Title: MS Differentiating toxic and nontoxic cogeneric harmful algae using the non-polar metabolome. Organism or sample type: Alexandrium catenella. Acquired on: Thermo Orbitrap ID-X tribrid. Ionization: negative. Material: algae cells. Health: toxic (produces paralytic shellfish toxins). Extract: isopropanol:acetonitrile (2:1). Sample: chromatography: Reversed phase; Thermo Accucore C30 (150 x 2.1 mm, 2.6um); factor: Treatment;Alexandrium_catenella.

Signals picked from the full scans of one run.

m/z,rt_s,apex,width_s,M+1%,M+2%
939.500,77,1.0e5,6,61,-
305.176,77,9.7e4,10,-,-
359.222,77,9.2e4,16,-,-
787.337,77,2.6e5,9,-,-
563.960,77,9.6e4,6,-,-
1115.716,77,9.4e4,5,-,-
200.859,78,9.5e4,25,-,-
557.263,78,8.5e4,10,-,-
787.325,78,7.9e4,8,47,-
518.968,78,1.5e5,6,-,-
504.319,78,8.2e4,8,-,-
673.344,79,2.3e5,9,54,-
551.152,79,1.1e5,10,-,-
379.195,79,8.1e4,11,-,-
201.802,79,3.6e5,3,-,-
170.833,79,3.3e5,29,-,-
160.842,79,2.1e5,2,-,-
257.820,79,1.7e5,2,-,-
321.814,79,9.8e4,5,-,-
174.829,79,9.4e4,19,-,-
551.254,79,8.6e4,11,-,-
168.836,80,2.5e5,13,-,-
172.830,80,2.1e5,16,-,-
162.839,80,2.0e5,3,-,-
971.505,80,1.7e5,7,60,-
293.140,80,1.1e5,8,-,-
172.832,80,1.1e5,14,-,-
319.817,80,1.0e5,3,-,-
367.191,80,2.0e5,8,-,-
833.328,80,1.4e5,8,47,-
788.340,80,1.3e5,9,-,-
239.068,80,1.1e5,8,-,-
277.185,80,9.7e4,8,-,-
327.254,80,7.6e4,8,-,-
775.431,81,1.9e5,4,39,-
365.197,81,1.2e5,9,27,-
554.333,81,1.2e5,8,39,-
617.351,81,9.6e4,6,-,-
1229.633,81,8.8e4,3,-,-
807.436,82,4.7e5,4,45,18
373.202,82,1.9e5,11,31,-
325.238,82,7.9e4,12,-,-
182.988,82,7.6e4,11,-,-
413.182,83,7.9e4,9,-,-
817.386,83,1.5e5,12,-,-
475.167,84,1.3e5,9,-,-
493.227,84,1.5e5,7,34,-
833.403,84,1.4e5,9,50,-
1067.571,84,9.0e4,4,-,-
829.386,85,1.0e5,8,60,-
535.273,85,9.0e4,7,-,-
591.140,85,8.2e4,7,-,-
548.254,85,1.8e5,9,-,-
589.143,85,1.2e5,12,-,-
805.326,85,1.2e5,6,-,-
528.258,85,1.1e5,9,-,-
835.467,85,1.0e5,5,61,-
293.213,85,1.0e5,6,-,-
1055.536,85,9.4e4,7,50,-
1019.559,85,8.5e4,6,78,-
652.297,85,8.1e4,7,-,-
572.271,86,4.7e5,8,26,-
1065.565,86,3.1e5,7,81,-
670.117,86,2.5e5,4,-,-
1016.617,86,2.4e5,7,58,-
667.264,86,1.1e5,9,55,-
610.286,86,9.1e4,7,-,-
627.211,86,9.0e4,9,-,-
381.224,86,8.9e4,3,-,-
820.460,86,8.2e4,3,-,-
1051.707,86,3.6e5,6,71,-
645.343,86,2.7e5,7,47,-
635.214,86,1.1e5,7,29,-
741.336,86,9.7e4,10,-,-
672.114,87,3.0e5,3,25,27
439.190,87,1.4e5,11,-,-
705.360,87,1.2e5,7,-,-
845.418,87,1.0e5,6,47,-
277.145,87,8.4e4,3,-,-
323.168,88,2.3e5,9,22,-
819.457,88,1.9e5,5,-,-
1087.684,88,1.1e5,4,-,-
553.168,88,9.0e4,8,-,-
595.021,88,7.6e4,8,-,-
279.164,88,1.7e5,8,-,-
379.156,88,1.2e5,9,-,-
671.163,88,1.1e5,9,48,-
558.327,88,8.5e4,7,-,-
478.272,89,4.1e5,8,33,-
319.817,89,1.5e5,4,-,-
415.318,89,1.1e5,8,-,-
1053.705,89,1.1e5,7,81,39
423.007,89,1.0e5,49,-,-
1364.887,89,8.6e4,6,-,-
463.216,89,3.3e5,11,-,-
671.274,89,3.0e5,7,31,-
547.269,89,2.8e5,7,30,-
823.467,89,2.7e5,6,-,-
559.302,89,2.1e5,7,-,-
369.147,89,1.2e5,6,-,-
1011.536,89,9.6e4,7,65,-
601.356,90,9.5e4,6,-,-
721.365,90,9.4e4,6,-,-
511.292,90,8.8e4,8,-,-
735.336,90,7.8e4,9,-,-
580.349,90,3.1e5,8,-,-
233.155,90,1.2e5,7,-,-
669.383,90,8.0e4,7,-,-
326.187,91,2.5e5,9,-,-
824.471,91,1.7e5,7,44,-
291.161,91,1.4e5,7,-,-
312.168,91,1.2e5,9,-,-
291.200,91,8.8e4,8,-,-
372.103,91,8.7e4,7,-,-
891.439,91,7.9e4,27,-,-
420.229,92,4.7e5,8,24,8
653.318,92,1.8e5,11,-,-
623.344,92,9.4e4,8,-,-
549.266,92,8.4e4,9,-,-
688.425,92,7.9e4,6,-,-
581.352,93,9.7e4,9,-,-
556.348,93,9.6e4,8,-,-
671.349,93,4.1e5,7,40,-
1018.632,93,1.6e5,6,56,17
422.255,93,1.4e5,7,-,-
497.309,93,1.1e5,6,-,-
405.228,94,1.6e5,7,-,-
751.406,94,1.3e5,13,53,-
490.243,94,1.1e5,4,31,-
827.407,94,8.6e4,11,43,-
540.749,94,3.6e5,6,-,-
560.343,94,2.2e5,8,37,-
620.313,94,1.3e5,7,34,-
401.254,94,1.0e5,7,-,-
1233.840,94,8.1e4,5,99,-
496.306,95,3.7e5,7,-,-
498.303,95,1.1e5,6,28,-
636.291,95,9.1e4,7,-,-
574.320,95,4.0e5,8,22,-
464.220,95,1.3e5,7,-,-
546.743,95,9.8e4,6,-,-
786.520,95,7.9e4,5,60,-
343.227,96,3.4e5,9,32,-
869.418,96,1.6e5,8,50,-
1067.701,96,1.3e5,7,65,-
538.751,96,1.2e5,6,-,-
1025.479,96,9.4e4,11,-,-
369.207,96,8.7e4,6,-,-
341.212,96,1.3e5,8,-,-
873.428,96,1.0e5,13,-,-
473.005,96,1.0e5,59,-,-
537.018,97,8.6e4,28,-,-
597.017,97,8.3e4,33,-,-
587.013,97,7.9e4,8,-,-
483.009,98,8.7e4,40,-,-
479.212,98,8.5e4,9,-,-
881.418,98,1.7e5,9,46,-
590.354,98,1.7e5,8,-,-
1023.517,98,9.4e4,14,-,-
1051.707,99,2.6e5,4,73,-
707.343,99,1.5e5,8,50,-
405.017,99,1.1e5,76,-,-
477.271,99,1.1e5,7,-,-
693.350,99,9.4e4,15,51,-
583.038,99,8.4e4,53,-,-
435.007,99,7.8e4,12,-,-
1021.502,99,2.6e5,20,61,-
883.434,99,1.7e5,7,62,-
249.150,99,1.4e5,6,-,-
323.013,99,1.3e5,10,-,-
1019.486,99,1.1e5,19,66,-
618.960,100,1.4e5,6,-,-
346.144,100,8.5e4,7,-,-
192.989,100,1.0e5,19,-,-
771.381,100,8.7e4,7,-,-
397.227,101,4.4e5,8,21,-
566.354,101,2.9e5,6,26,-
861.410,101,1.9e5,18,51,-
464.256,101,1.3e5,6,-,-
624.238,101,1.2e5,7,-,-
720.344,101,1.2e5,7,-,-
226.995,101,1.1e5,35,-,-
578.248,101,1.0e5,7,-,-
397.238,101,2.6e5,7,32,-
895.434,101,1.9e5,8,46,-
675.355,101,1.3e5,8,-,-
519.027,101,8.8e4,12,-,-
268.986,101,8.5e4,13,-,-
451.039,101,8.2e4,14,-,-
697.289,102,2.5e5,7,-,-
573.283,102,2.0e5,7,35,37
1145.683,102,1.1e5,6,-,-
705.349,102,9.3e4,8,63,-
857.418,102,8.9e4,8,-,-
546.345,103,3.2e5,7,33,-
337.184,103,1.3e5,13,-,-
411.254,103,1.3e5,7,38,-
469.030,103,1.0e5,33,-,-
532.350,103,8.0e4,8,-,-
305.023,103,7.6e4,38,-,-
